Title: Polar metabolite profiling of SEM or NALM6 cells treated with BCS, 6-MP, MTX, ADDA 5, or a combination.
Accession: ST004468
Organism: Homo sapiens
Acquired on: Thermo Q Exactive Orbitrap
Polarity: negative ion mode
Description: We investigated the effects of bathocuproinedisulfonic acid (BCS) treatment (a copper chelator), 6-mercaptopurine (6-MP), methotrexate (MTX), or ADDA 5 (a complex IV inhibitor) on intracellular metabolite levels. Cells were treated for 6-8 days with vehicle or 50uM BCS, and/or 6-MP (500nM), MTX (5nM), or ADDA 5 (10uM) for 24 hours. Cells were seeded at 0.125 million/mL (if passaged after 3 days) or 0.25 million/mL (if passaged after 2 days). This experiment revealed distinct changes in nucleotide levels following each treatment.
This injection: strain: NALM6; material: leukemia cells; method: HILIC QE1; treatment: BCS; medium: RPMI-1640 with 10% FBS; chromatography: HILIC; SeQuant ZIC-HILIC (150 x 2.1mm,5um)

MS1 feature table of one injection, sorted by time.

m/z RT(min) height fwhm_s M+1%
102.020 7.05 7.5e5 10 -
193.008 7.05 7.2e5 8 -
166.015 7.05 7.1e5 10 -
119.035 7.05 6.9e5 10 -
86.025 7.05 6.1e5 10 -
130.999 7.05 6.0e5 8 -
156.030 7.05 5.6e5 8 -
74.025 7.05 5.2e5 8 -
121.041 7.05 4.4e5 8 -
160.025 7.05 4.4e5 8 -
81.046 7.05 4.1e5 6 -
151.051 7.05 3.9e5 10 -
161.009 7.07 4.3e6 8 -
281.052 7.07 3.7e6 3 8
158.994 7.07 1.6e6 8 -
343.971 7.07 1.4e6 4 20
348.058 7.07 1.2e6 6 -
337.042 7.07 1.1e6 3 -
343.052 7.07 9.0e5 3 -
96.970 7.07 7.5e5 8 -
311.063 7.07 6.8e5 6 -
229.959 7.07 6.7e5 4 -
251.988 7.07 6.6e5 8 -
279.037 7.07 6.3e5 3 -
315.058 7.07 4.8e5 4 -
248.974 7.07 4.7e5 4 -
323.026 7.07 4.5e5 6 -
112.004 7.07 4.0e5 18 -
165.067 7.07 3.9e5 8 -
336.021 7.07 3.8e5 8 -
125.036 7.07 3.6e5 10 -
233.031 7.07 3.5e5 8 -
96.009 7.07 3.5e5 10 -
307.031 7.07 3.4e5 3 -
73.017 7.10 2.0e6 6 -
184.025 7.10 4.7e5 6 -
197.003 7.10 4.3e5 10 -
145.008 7.18 5.2e6 6 -
138.986 7.18 5.1e6 6 -
323.043 7.18 3.0e6 4 11
278.057 7.18 2.9e6 6 14
261.967 7.18 2.3e6 4 -
317.032 7.18 2.1e6 4 -
381.049 7.18 1.9e6 4 12
229.977 7.18 1.9e6 3 -
229.986 7.18 1.7e6 4 -
154.981 7.18 1.7e6 11 -
249.062 7.18 1.6e6 4 -
331.029 7.18 1.5e6 4 -
350.042 7.18 1.5e6 4 -
261.062 7.18 1.4e6 4 -
277.057 7.18 1.4e6 4 -
303.034 7.18 1.3e6 4 27
245.044 7.18 1.3e6 4 -
350.976 7.18 1.3e6 4 -
255.233 7.18 1.3e6 3 -
362.042 7.18 1.3e6 4 -
410.961 7.18 1.2e6 4 -
291.053 7.18 1.1e6 4 -
348.058 7.18 1.1e6 4 -
276.988 7.18 1.1e6 4 -
353.054 7.18 1.1e6 4 -
333.028 7.18 1.1e6 4 -
277.962 7.18 1.0e6 4 -
262.057 7.18 1.0e6 4 -
380.065 7.18 9.7e5 5 -
233.972 7.18 9.7e5 5 -
426.938 7.18 9.5e5 4 20
201.982 7.18 9.4e5 11 -
292.068 7.18 9.3e5 4 -
263.058 7.18 9.1e5 3 -
247.046 7.18 7.7e5 4 -
275.980 7.18 7.5e5 5 -
249.025 7.18 7.2e5 4 -
260.993 7.18 6.7e5 5 -
369.013 7.18 6.5e5 5 -
303.975 7.18 6.3e5 5 -
234.062 7.18 6.0e5 5 -
316.036 7.18 5.9e5 7 -
245.031 7.18 5.9e5 4 -
167.989 7.18 5.7e5 8 -
273.977 7.18 5.7e5 5 -
229.959 7.18 5.6e5 4 -
277.944 7.18 5.3e5 4 -
350.054 7.18 5.2e5 4 -
251.988 7.18 5.2e5 4 -
311.063 7.18 5.1e5 4 -
261.980 7.18 5.0e5 5 -
378.049 7.18 5.0e5 5 -
274.000 7.18 5.0e5 5 -
319.048 7.18 4.6e5 4 -
297.023 7.18 4.5e5 5 -
321.066 7.18 4.4e5 5 -
291.975 7.18 4.4e5 5 -
337.013 7.18 4.3e5 5 -
380.053 7.18 4.3e5 5 -
277.037 7.18 4.2e5 4 -
121.030 7.18 4.0e5 13 -
379.069 7.18 3.9e5 5 -
275.041 7.18 3.8e5 4 -
295.013 7.18 3.8e5 5 -
409.044 7.18 3.7e5 5 -
233.982 7.18 3.7e5 5 -
321.028 7.18 3.6e5 7 -
352.069 7.18 3.5e5 5 -
80.965 7.21 8.9e5 6 -
118.015 7.21 7.9e5 11 -
163.077 7.21 4.5e5 10 -
86.025 7.21 4.1e5 8 -
351.038 7.23 4.4e6 3 10
306.052 7.23 4.0e6 3 -
305.016 7.23 2.7e6 3 -
281.052 7.23 2.7e6 7 11
289.038 7.23 2.7e6 6 -
362.042 7.23 1.8e6 3 -
364.991 7.23 1.7e6 3 -
313.018 7.23 1.5e6 3 -
333.028 7.23 1.4e6 3 17
307.031 7.23 1.2e6 3 -
206.031 7.23 1.1e6 6 -
381.049 7.23 1.1e6 3 -
230.067 7.23 1.1e6 3 -
277.057 7.23 1.0e6 3 -
350.042 7.23 1.0e6 3 -
247.046 7.23 1.0e6 3 -
145.028 7.23 8.7e5 6 -
226.013 7.23 8.7e5 3 -
245.044 7.23 8.1e5 3 -
451.054 7.23 8.0e5 3 -
293.176 7.23 7.8e5 3 -
171.030 7.23 7.2e5 6 -
322.047 7.23 6.7e5 7 -
341.019 7.23 6.2e5 3 -
310.998 7.23 5.8e5 7 -
118.999 7.23 5.7e5 11 -
169.008 7.23 5.4e5 26 -
273.073 7.23 5.3e5 3 -
259.046 7.23 5.3e5 3 -
200.986 7.23 5.1e5 6 -
288.042 7.23 5.1e5 6 -
200.020 7.23 5.1e5 8 -
355.052 7.23 4.9e5 6 -
283.265 7.23 4.8e5 3 -
96.960 7.23 4.7e5 6 -
332.032 7.23 4.3e5 3 -
319.031 7.23 4.1e5 4 17
359.024 7.23 4.0e5 5 -
340.967 7.23 4.0e5 4 -
145.036 7.23 3.9e5 6 -
289.030 7.23 3.9e5 5 -
371.047 7.23 3.9e5 4 -
232.047 7.23 3.9e5 4 -
276.073 7.23 3.9e5 3 -
356.040 7.23 3.7e5 4 -
242.176 7.23 3.6e5 3 -
139.023 7.23 3.6e5 29 -
479.049 7.23 3.5e5 5 -
132.031 7.23 3.4e5 6 -
245.972 7.29 4.7e6 6 9
261.967 7.29 1.4e6 3 -
226.013 7.29 9.9e5 8 -
277.962 7.29 8.0e5 3 -
410.961 7.29 4.6e5 6 -
153.019 7.29 4.4e5 13 -
312.011 7.29 3.8e5 5 -
275.042 7.29 3.6e5 4 -
71.014 7.31 3.4e6 10 -
350.976 7.31 2.8e6 3 10
98.967 7.31 1.8e6 11 -
202.973 7.31 1.7e6 13 -
222.992 7.31 9.2e5 9 -
168.984 7.31 8.5e5 23 -
229.987 7.31 8.3e5 4 -
214.013 7.31 7.2e5 6 -
152.035 7.31 5.2e5 13 -
367.033 7.31 5.0e5 5 -
204.970 7.31 4.5e5 15 -
201.017 7.31 4.0e5 6 -
94.925 7.31 3.6e5 6 -
540.987 7.31 3.4e5 5 -
96.970 7.34 4.9e6 11 -
214.997 7.34 4.3e6 21 -
158.994 7.34 3.7e6 21 -
88.988 7.34 2.3e6 23 -
145.060 7.34 1.7e6 10 -
178.975 7.34 1.4e6 5 -
210.983 7.34 1.2e6 13 -
366.971 7.34 1.2e6 24 -
166.015 7.34 1.0e6 21 -
196.986 7.34 9.7e5 11 -
316.068 7.34 9.1e5 6 25
375.999 7.34 5.7e5 3 -
144.993 7.34 4.8e5 15 -
92.928 7.34 4.6e5 10 -
355.052 7.34 4.3e5 5 -
91.727 7.34 4.0e5 8 -
155.018 7.37 3.6e5 11 -
379.033 7.40 3.9e6 3 9
195.811 7.40 3.4e6 15 -
320.063 7.40 3.3e6 3 -
